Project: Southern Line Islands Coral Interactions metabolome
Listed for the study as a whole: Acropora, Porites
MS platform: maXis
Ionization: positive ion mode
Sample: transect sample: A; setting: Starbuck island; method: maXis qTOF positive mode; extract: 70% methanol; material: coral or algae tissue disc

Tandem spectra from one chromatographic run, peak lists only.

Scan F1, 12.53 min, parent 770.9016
peaks = [(95.055, 12), (108.082, 17), (123.050, 12), (130.160, 12), (158.966, 32), (214.135, 13), (216.920, 12), (226.955, 100), (227.949, 21), (228.948, 12), (238.111, 12), (277.186, 12), (289.139, 12), (292.128, 12), (294.939, 27), (357.184, 12), (362.927, 57), (375.191, 13), (393.245, 12), (405.135, 12), (430.916, 57), (431.379, 12), (465.415, 12), (481.228, 14), (498.900, 17), (522.614, 26), (589.213, 13), (642.779, 15), (670.498, 12), (723.423, 13), (767.618, 17), (767.660, 17), (768.514, 16), (768.576, 19), (768.624, 12), (768.662, 15)]

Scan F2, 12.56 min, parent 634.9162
peaks = [(129.019, 6), (133.093, 5), (158.968, 25), (177.101, 5), (181.059, 5), (193.090, 5), (226.919, 5), (226.959, 100), (227.963, 11), (228.962, 7), (242.298, 5), (249.124, 9), (292.135, 5), (294.947, 13), (309.301, 6), (335.153, 5), (347.245, 5), (362.941, 18), (363.187, 6), (380.360, 5), (390.221, 5), (405.301, 5), (417.350, 5), (425.144, 5), (432.398, 6), (493.578, 7), (503.341, 5), (519.169, 6), (565.118, 6), (567.364, 5), (571.512, 5), (631.384, 5), (631.517, 11), (632.447, 5), (632.572, 9), (633.411, 5)]

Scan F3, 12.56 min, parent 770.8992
peaks = [(108.079, 21), (117.097, 19), (158.969, 33), (226.961, 31), (254.135, 26), (263.178, 21), (294.943, 27), (337.105, 19), (362.887, 20), (362.935, 95), (375.245, 19), (404.219, 19), (406.239, 19), (430.927, 100), (439.367, 19), (447.372, 19), (498.912, 77), (519.391, 18), (522.613, 34), (523.614, 33), (531.458, 19), (541.504, 23), (562.844, 19), (566.906, 34), (573.533, 26), (702.893, 28), (731.685, 19), (767.607, 34), (767.683, 29), (767.755, 27), (768.685, 22), (768.755, 40)]

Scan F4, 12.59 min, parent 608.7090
peaks = [(195.118, 17), (200.073, 16), (200.968, 17), (276.192, 17), (282.337, 100), (283.343, 17), (284.315, 30), (287.321, 17), (289.169, 17), (293.160, 15), (298.934, 16), (299.203, 16), (311.174, 17), (319.235, 21), (321.194, 16), (332.315, 21), (333.230, 19), (338.365, 16), (349.126, 15), (352.395, 16), (378.188, 15), (405.282, 17), (435.362, 16), (447.313, 16), (492.593, 26), (497.501, 16), (500.547, 17), (521.645, 16), (535.248, 16), (537.415, 16), (538.370, 17), (543.454, 24), (555.528, 16), (575.947, 16), (605.448, 23), (606.438, 27)]

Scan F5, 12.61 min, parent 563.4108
peaks = [(90.983, 7), (112.129, 7), (130.172, 8), (133.116, 7), (135.131, 8), (137.067, 7), (156.035, 7), (158.979, 13), (195.084, 7), (197.099, 7), (221.084, 8), (226.974, 100), (237.168, 8), (248.125, 7), (265.140, 7), (279.154, 8), (279.190, 7), (284.322, 17), (289.240, 8), (293.201, 10), (311.079, 8), (333.292, 7), (357.127, 8), (363.177, 8), (416.408, 7), (423.403, 7), (461.417, 13), (488.408, 7), (502.421, 10), (510.606, 11), (539.390, 8), (560.487, 8), (560.558, 7), (561.375, 15), (561.418, 17), (561.456, 23)]

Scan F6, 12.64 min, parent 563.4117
peaks = [(108.067, 16), (122.074, 17), (158.978, 63), (186.900, 17), (191.048, 15), (226.973, 100), (249.144, 14), (268.325, 28), (271.297, 15), (281.322, 24), (282.343, 39), (284.317, 22), (285.346, 15), (293.206, 24), (294.961, 15), (313.160, 17), (319.283, 16), (332.713, 15), (375.316, 18), (404.358, 17), (405.273, 18), (418.407, 17), (429.296, 15), (433.308, 15), (437.314, 22), (452.315, 16), (499.309, 15), (502.440, 14), (521.659, 16), (524.367, 17), (560.476, 22), (560.579, 17), (561.350, 38), (561.391, 61), (561.421, 37), (561.511, 28)]

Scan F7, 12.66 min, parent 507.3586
peaks = [(109.064, 16), (119.105, 17), (151.169, 17), (212.131, 15), (212.223, 16), (229.815, 18), (234.205, 15), (237.151, 15), (249.205, 17), (252.162, 18), (259.221, 16), (279.168, 17), (284.313, 16), (285.335, 16), (291.272, 15), (292.149, 16), (293.160, 16), (317.180, 15), (332.221, 19), (333.314, 19), (347.185, 16), (348.242, 15), (349.198, 15), (361.315, 17), (371.261, 22), (391.345, 19), (394.182, 17), (418.346, 16), (445.258, 16), (445.363, 16), (504.349, 19), (504.453, 24), (504.530, 16), (504.566, 17), (505.385, 100), (505.849, 17)]

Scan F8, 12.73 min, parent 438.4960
peaks = [(90.990, 23), (104.125, 22), (123.070, 19), (123.099, 21), (133.000, 22), (135.127, 18), (136.057, 21), (137.143, 17), (150.078, 17), (155.131, 20), (158.969, 18), (167.091, 18), (181.094, 20), (186.202, 33), (195.110, 17), (223.108, 22), (233.022, 17), (252.146, 17), (263.190, 17), (274.808, 21), (290.169, 17), (296.222, 16), (301.048, 18), (301.238, 22), (305.234, 18), (307.171, 18), (319.185, 17), (319.228, 23), (326.200, 26), (335.234, 19), (335.254, 21), (349.312, 19), (365.229, 18), (371.197, 23), (436.332, 24), (438.501, 100)]

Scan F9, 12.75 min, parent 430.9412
peaks = [(90.983, 61), (91.989, 22), (97.072, 26), (158.976, 100), (165.095, 55), (177.148, 31), (179.128, 31), (206.117, 24), (209.088, 28), (226.971, 38), (227.055, 31), (233.136, 28), (235.171, 26), (259.165, 34), (259.188, 26), (261.131, 23), (291.179, 23), (292.216, 23), (294.169, 32), (294.206, 33), (311.317, 27), (317.234, 23), (359.286, 24), (361.195, 23), (361.310, 29), (363.201, 24), (363.283, 24), (371.232, 24), (373.229, 23), (415.276, 24), (428.294, 23), (428.333, 24), (429.259, 46), (429.295, 45), (429.327, 77), (429.360, 39)]

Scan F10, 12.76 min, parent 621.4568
peaks = [(97.074, 20), (125.154, 17), (144.017, 19), (179.080, 18), (194.134, 18), (212.255, 17), (216.930, 19), (226.970, 36), (248.084, 25), (285.128, 19), (289.094, 21), (305.198, 19), (309.238, 25), (320.141, 21), (338.234, 21), (363.165, 19), (407.329, 20), (419.306, 20), (450.343, 18), (455.800, 18), (465.424, 20), (483.529, 18), (501.369, 19), (508.821, 20), (520.620, 41), (529.130, 25), (550.303, 22), (552.397, 19), (555.385, 20), (574.379, 19), (596.459, 24), (619.302, 18), (619.372, 29), (619.444, 34), (619.463, 44), (621.465, 100)]

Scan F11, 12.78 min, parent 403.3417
peaks = [(146.044, 33), (161.101, 28), (162.098, 32), (163.169, 31), (165.184, 33), (181.095, 36), (182.109, 40), (193.101, 29), (200.111, 29), (205.092, 30), (205.112, 28), (208.130, 34), (220.936, 37), (228.229, 43), (228.253, 29), (233.144, 38), (249.206, 29), (255.161, 32), (263.111, 28), (263.185, 39), (269.101, 28), (273.165, 33), (277.117, 28), (291.174, 33), (291.252, 31), (293.189, 42), (313.268, 30), (315.207, 38), (331.231, 64), (343.157, 30), (344.246, 36), (345.174, 30), (346.195, 36), (349.216, 32), (401.271, 45), (403.342, 100)]

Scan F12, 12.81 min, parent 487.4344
peaks = [(121.100, 29), (123.051, 38), (135.049, 33), (137.065, 45), (158.978, 38), (163.133, 24), (177.094, 24), (178.062, 26), (209.107, 28), (216.945, 28), (233.130, 26), (237.157, 27), (247.111, 29), (261.173, 26), (265.122, 33), (287.166, 26), (319.207, 25), (332.282, 28), (358.289, 25), (373.268, 26), (383.279, 25), (387.354, 25), (390.312, 25), (417.292, 25), (419.307, 36), (429.259, 37), (429.346, 37), (431.243, 29), (442.383, 26), (445.296, 26), (461.820, 30), (471.335, 25), (477.217, 31), (484.576, 26), (485.391, 65), (485.424, 100)]

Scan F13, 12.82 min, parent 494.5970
peaks = [(95.089, 4), (131.072, 4), (147.009, 6), (156.146, 4), (158.973, 12), (163.079, 4), (165.054, 4), (182.979, 4), (193.091, 4), (193.165, 4), (208.979, 5), (242.301, 5), (254.302, 7), (264.155, 6), (268.311, 7), (282.171, 4), (295.132, 5), (301.175, 5), (321.160, 4), (336.707, 5), (350.218, 5), (366.251, 4), (373.147, 4), (391.319, 4), (392.398, 5), (393.278, 4), (394.107, 5), (405.333, 4), (407.334, 5), (433.259, 4), (455.153, 5), (491.349, 6), (491.570, 4), (492.295, 6), (492.396, 9), (494.597, 100)]

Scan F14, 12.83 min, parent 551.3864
peaks = [(110.111, 18), (151.088, 18), (158.977, 19), (168.132, 17), (205.150, 18), (211.102, 16), (226.960, 18), (253.151, 16), (255.305, 23), (256.289, 18), (261.091, 16), (270.303, 25), (275.035, 18), (277.135, 18), (277.200, 18), (282.335, 33), (284.319, 16), (296.354, 16), (313.096, 22), (327.072, 17), (353.268, 17), (389.274, 16), (393.168, 16), (409.294, 18), (446.317, 18), (481.276, 18), (483.427, 17), (486.078, 19), (492.583, 20), (493.297, 17), (493.582, 30), (549.364, 25), (549.381, 34), (549.397, 41), (549.482, 21), (551.386, 100)]

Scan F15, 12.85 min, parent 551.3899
peaks = [(95.088, 21), (123.050, 21), (197.101, 26), (199.245, 27), (226.961, 23), (235.145, 21), (240.279, 21), (249.200, 21), (251.140, 23), (254.302, 31), (265.126, 24), (282.345, 42), (293.154, 23), (324.395, 21), (337.239, 21), (343.238, 21), (349.219, 25), (351.167, 23), (361.178, 21), (415.229, 21), (427.157, 21), (438.503, 23), (484.804, 22), (485.089, 22), (489.348, 28), (490.593, 21), (492.580, 43), (506.575, 22), (508.576, 35), (548.378, 25), (548.615, 49), (548.897, 21), (549.211, 21), (549.380, 43), (549.869, 23), (551.384, 100)]

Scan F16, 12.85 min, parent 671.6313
peaks = [(158.973, 80), (163.078, 35), (175.011, 35), (175.148, 40), (226.965, 100), (235.182, 37), (251.139, 35), (265.204, 35), (268.974, 35), (283.287, 57), (290.166, 39), (292.235, 37), (299.703, 36), (301.045, 31), (306.178, 35), (307.820, 34), (329.263, 36), (347.154, 32), (347.221, 35), (352.926, 35), (362.963, 86), (370.252, 46), (397.210, 37), (430.929, 68), (465.292, 38), (484.024, 32), (558.557, 38), (623.176, 32), (652.699, 32), (654.648, 39), (668.944, 35), (669.387, 43), (669.499, 93), (669.577, 85), (669.627, 60), (669.684, 86)]

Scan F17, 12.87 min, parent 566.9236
peaks = [(158.973, 38), (179.089, 6), (197.126, 6), (224.154, 6), (226.964, 100), (237.123, 6), (254.299, 6), (282.333, 17), (284.255, 6), (284.311, 8), (284.336, 6), (285.308, 8), (319.273, 6), (321.200, 6), (330.241, 6), (341.024, 6), (364.239, 7), (390.285, 6), (398.185, 7), (403.313, 6), (403.349, 7), (405.214, 7), (431.241, 7), (437.830, 7), (449.354, 6), (464.544, 8), (481.294, 7), (493.337, 6), (531.525, 7), (533.367, 9), (563.920, 6), (564.298, 6), (564.364, 9), (564.410, 15), (564.861, 7), (565.383, 17)]

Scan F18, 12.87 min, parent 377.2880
peaks = [(107.974, 33), (108.019, 29), (123.053, 28), (125.106, 31), (134.110, 28), (173.033, 35), (175.003, 29), (175.058, 40), (180.803, 34), (188.126, 34), (206.130, 29), (237.154, 29), (239.113, 32), (242.161, 30), (249.152, 29), (255.144, 28), (274.161, 35), (276.106, 28), (287.189, 31), (303.207, 43), (309.182, 28), (311.156, 30), (315.193, 28), (315.288, 33), (316.275, 28), (317.196, 29), (317.229, 51), (318.160, 31), (318.201, 34), (321.161, 34), (334.261, 33), (359.268, 28), (360.314, 29), (375.157, 63), (375.261, 96), (377.283, 100)]

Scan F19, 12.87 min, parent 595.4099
peaks = [(139.084, 24), (158.973, 41), (235.105, 24), (254.299, 39), (268.310, 26), (275.240, 28), (277.199, 24), (282.334, 42), (305.188, 31), (309.224, 24), (313.164, 24), (359.212, 26), (368.227, 29), (371.178, 26), (409.319, 27), (423.350, 24), (481.429, 32), (482.548, 28), (483.571, 27), (492.582, 100), (493.575, 46), (494.587, 32), (510.603, 40), (525.339, 27), (538.542, 34), (538.620, 59), (548.616, 29), (591.914, 26), (592.079, 31), (593.346, 24), (593.424, 38), (593.478, 25), (593.567, 33), (593.698, 27), (593.877, 24), (595.411, 86)]

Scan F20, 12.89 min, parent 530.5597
peaks = [(121.124, 14), (173.030, 12), (175.157, 12), (203.193, 11), (226.962, 32), (233.139, 11), (235.177, 10), (272.791, 10), (277.189, 15), (302.186, 10), (305.197, 11), (309.156, 11), (333.173, 11), (333.287, 13), (353.204, 11), (367.193, 13), (375.270, 11), (385.297, 12), (386.267, 11), (396.186, 12), (405.296, 12), (415.339, 11), (417.255, 15), (428.369, 10), (445.391, 18), (450.653, 11), (461.372, 13), (472.453, 10), (473.349, 13), (473.415, 23), (488.492, 10), (500.866, 11), (527.433, 13), (528.320, 17), (528.482, 30), (530.554, 100)]

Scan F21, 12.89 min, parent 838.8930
peaks = [(119.065, 9), (158.967, 10), (173.085, 10), (177.109, 10), (217.111, 9), (226.963, 53), (271.065, 9), (279.103, 28), (284.936, 10), (294.956, 13), (297.008, 10), (297.113, 29), (298.114, 11), (298.152, 9), (336.951, 11), (362.944, 40), (363.945, 21), (381.245, 9), (394.332, 11), (409.245, 17), (425.279, 11), (430.936, 100), (431.943, 14), (435.325, 11), (437.920, 9), (488.909, 11), (498.925, 33), (507.207, 10), (521.375, 14), (522.623, 16), (533.355, 9), (566.929, 11), (567.919, 15), (573.148, 10), (627.621, 10), (694.491, 9)]

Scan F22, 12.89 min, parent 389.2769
peaks = [(95.091, 72), (104.993, 69), (123.040, 74), (124.051, 87), (124.128, 59), (150.095, 84), (160.981, 61), (182.138, 56), (193.085, 74), (195.112, 88), (203.117, 67), (215.100, 79), (221.864, 61), (232.131, 67), (235.143, 59), (239.864, 75), (241.847, 66), (263.102, 64), (276.869, 75), (277.153, 67), (303.201, 57), (303.256, 72), (313.180, 66), (316.171, 70), (320.158, 56), (321.234, 100), (328.178, 84), (328.275, 62), (331.199, 66), (333.177, 62), (333.207, 74), (341.205, 62), (343.208, 66), (374.258, 62), (387.224, 61), (387.263, 95)]

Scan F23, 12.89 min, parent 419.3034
peaks = [(107.052, 42), (139.121, 33), (158.967, 34), (165.091, 31), (193.090, 33), (250.119, 39), (251.156, 31), (251.904, 36), (261.168, 31), (263.199, 42), (265.185, 34), (276.151, 36), (281.112, 31), (287.157, 34), (290.153, 30), (293.155, 35), (303.239, 52), (305.204, 40), (309.161, 30), (331.355, 30), (334.237, 37), (351.175, 34), (359.295, 34), (360.241, 36), (362.254, 36), (385.180, 31), (386.658, 30), (399.316, 33), (400.199, 31), (401.263, 33), (401.322, 51), (403.270, 36), (417.179, 30), (417.282, 100), (417.312, 81), (417.374, 31)]

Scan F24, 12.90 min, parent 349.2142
peaks = [(106.068, 68), (107.075, 52), (107.092, 62), (117.075, 61), (121.072, 57), (128.064, 52), (133.070, 74), (161.145, 59), (197.875, 43), (205.130, 42), (207.105, 62), (207.884, 59), (209.089, 52), (213.108, 51), (234.101, 54), (235.145, 43), (237.125, 45), (237.159, 71), (276.287, 43), (279.116, 62), (287.147, 51), (289.811, 43), (290.126, 42), (290.177, 59), (291.134, 39), (293.165, 45), (304.825, 41), (318.230, 52), (331.210, 45), (343.331, 38), (346.677, 58), (347.143, 38), (347.199, 100), (347.230, 55), (347.241, 67), (347.351, 45)]

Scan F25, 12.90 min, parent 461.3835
peaks = [(121.069, 38), (127.046, 38), (158.967, 40), (191.041, 55), (193.179, 41), (197.091, 39), (206.140, 36), (207.149, 43), (215.106, 37), (221.133, 35), (222.119, 38), (225.911, 44), (235.134, 36), (237.116, 68), (238.138, 34), (251.137, 100), (259.069, 37), (261.072, 40), (271.186, 42), (291.175, 37), (293.145, 35), (305.202, 43), (311.738, 42), (335.171, 41), (354.349, 36), (361.160, 41), (377.285, 39), (389.287, 35), (395.231, 38), (403.302, 49), (444.270, 39), (459.286, 44), (459.325, 81), (459.366, 79), (459.413, 51), (461.384, 71)]

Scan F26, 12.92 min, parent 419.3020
peaks = [(91.059, 12), (109.105, 15), (111.049, 13), (139.078, 14), (145.029, 11), (171.074, 12), (183.116, 15), (195.109, 13), (215.152, 11), (245.048, 13), (249.191, 12), (251.142, 12), (263.171, 12), (289.190, 12), (293.149, 19), (305.154, 12), (305.182, 13), (319.156, 13), (319.199, 13), (333.182, 13), (349.192, 13), (351.183, 17), (357.246, 12), (359.258, 13), (363.215, 12), (370.240, 12), (373.241, 13), (374.218, 12), (385.258, 12), (401.269, 11), (402.330, 14), (417.167, 12), (417.212, 16), (417.276, 21), (417.306, 20), (419.297, 100)]

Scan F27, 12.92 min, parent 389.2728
peaks = [(119.093, 9), (123.048, 12), (133.962, 15), (149.094, 7), (161.076, 7), (161.137, 6), (165.062, 8), (166.109, 7), (172.122, 6), (179.117, 6), (188.988, 6), (207.132, 7), (219.121, 8), (220.088, 8), (221.854, 7), (235.148, 7), (241.852, 7), (249.150, 7), (249.203, 7), (259.061, 7), (261.177, 7), (263.136, 6), (272.143, 7), (289.190, 7), (290.821, 6), (291.178, 7), (292.180, 7), (303.189, 8), (304.129, 7), (319.256, 7), (320.181, 8), (332.180, 6), (344.296, 8), (387.189, 8), (387.260, 12), (389.270, 100)]

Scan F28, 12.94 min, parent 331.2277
peaks = [(71.074, 2), (109.101, 13), (119.092, 14), (121.972, 12), (129.992, 11), (137.098, 14), (159.129, 14), (179.103, 15), (206.167, 16), (215.081, 16), (215.125, 13), (221.119, 13), (235.160, 11), (241.276, 13), (245.119, 12), (247.139, 10), (252.787, 13), (258.036, 8), (259.147, 10), (263.116, 10), (266.111, 11), (268.261, 10), (273.127, 13), (273.180, 11), (283.169, 8), (288.141, 9), (315.132, 8), (327.934, 4), (328.381, 6), (329.214, 14), (331.223, 100)]

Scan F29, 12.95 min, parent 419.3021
peaks = [(111.015, 28), (116.049, 36), (125.096, 30), (139.049, 28), (153.091, 39), (167.072, 28), (191.081, 28), (193.086, 36), (196.824, 39), (217.057, 31), (221.089, 34), (237.083, 31), (245.165, 30), (253.136, 35), (277.145, 40), (277.192, 35), (293.148, 62), (302.184, 31), (317.252, 28), (318.395, 33), (331.207, 32), (349.180, 28), (349.211, 34), (357.192, 31), (357.218, 28), (359.267, 34), (373.247, 31), (379.254, 30), (399.217, 28), (417.151, 29), (417.260, 72), (417.296, 100), (417.323, 56), (417.338, 66), (417.367, 40), (417.385, 40)]

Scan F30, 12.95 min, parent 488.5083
peaks = [(135.004, 100), (151.002, 48), (158.967, 84), (173.060, 44), (205.085, 76), (211.098, 43), (216.931, 46), (217.053, 49), (220.161, 45), (227.960, 51), (235.140, 55), (261.063, 52), (263.138, 53), (277.169, 60), (291.186, 45), (305.185, 50), (316.189, 49), (347.167, 47), (350.278, 64), (359.226, 79), (375.342, 48), (376.268, 50), (377.237, 49), (385.325, 45), (401.310, 62), (403.160, 49), (417.229, 74), (421.298, 44), (429.262, 60), (433.272, 45), (445.181, 47), (452.298, 46), (462.266, 44), (485.304, 97), (488.505, 66)]

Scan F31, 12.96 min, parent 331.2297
peaks = [(97.069, 100), (107.090, 71), (113.062, 64), (117.065, 78), (121.967, 67), (146.106, 48), (156.184, 64), (159.933, 79), (170.100, 56), (171.192, 75), (175.081, 52), (189.129, 65), (190.165, 73), (201.159, 76), (215.106, 81), (220.104, 19), (232.116, 59), (241.278, 60), (252.777, 46), (254.076, 25), (263.144, 62), (268.133, 62), (275.136, 71), (276.174, 22), (305.169, 62), (312.286, 71), (326.913, 14), (329.204, 100), (329.285, 56)]

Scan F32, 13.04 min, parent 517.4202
peaks = [(106.953, 23), (136.114, 26), (149.136, 38), (158.966, 41), (174.938, 23), (176.034, 27), (195.102, 22), (205.153, 26), (216.929, 22), (221.121, 25), (226.961, 36), (241.028, 29), (242.939, 28), (249.138, 24), (252.973, 22), (268.309, 22), (286.321, 28), (293.141, 23), (307.150, 27), (308.344, 23), (315.201, 22), (319.235, 24), (324.341, 46), (343.219, 27), (371.194, 22), (377.273, 23), (407.183, 23), (429.383, 35), (448.307, 23), (451.266, 34), (453.269, 33), (461.317, 30), (479.029, 23), (515.281, 41), (515.366, 39), (515.455, 100)]

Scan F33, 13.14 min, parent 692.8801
peaks = [(124.094, 13), (135.016, 13), (153.051, 13), (158.968, 15), (183.098, 14), (185.116, 34), (216.923, 55), (226.954, 100), (228.951, 14), (286.906, 13), (286.983, 12), (287.125, 15), (289.044, 16), (308.993, 12), (311.303, 12), (329.243, 12), (345.174, 12), (354.899, 12), (358.132, 12), (362.932, 32), (380.191, 13), (393.094, 15), (395.236, 14), (413.235, 16), (420.330, 13), (421.113, 13), (430.907, 21), (433.319, 14), (434.912, 13), (473.898, 13), (490.370, 12), (547.305, 15), (570.872, 13), (575.862, 15), (593.442, 13), (603.507, 13)]

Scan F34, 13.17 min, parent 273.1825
peaks = [(92.070, 100), (135.006, 86), (150.093, 98), (227.111, 74), (231.124, 67), (238.149, 90), (255.253, 50)]

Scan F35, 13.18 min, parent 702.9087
peaks = [(158.963, 8), (170.851, 2), (226.953, 100), (227.958, 3), (228.961, 3), (294.939, 12), (296.944, 3), (362.927, 32), (363.930, 4), (430.915, 12), (498.898, 3), (566.879, 3)]

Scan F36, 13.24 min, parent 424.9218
peaks = [(90.980, 19), (117.099, 23), (155.014, 18), (159.077, 22), (179.080, 18), (181.092, 20), (183.197, 21), (204.964, 17), (211.026, 23), (216.963, 19), (220.943, 100), (226.177, 21), (226.961, 24), (235.139, 20), (269.084, 23), (282.905, 17), (286.101, 18), (288.927, 94), (288.990, 18), (289.935, 19), (290.939, 32), (311.163, 20), (312.281, 19), (344.884, 23), (345.898, 21), (351.199, 17), (356.910, 18), (364.242, 22), (366.247, 17), (373.278, 20), (389.348, 19), (405.390, 19), (410.853, 25), (423.168, 21), (423.221, 19), (423.341, 22)]
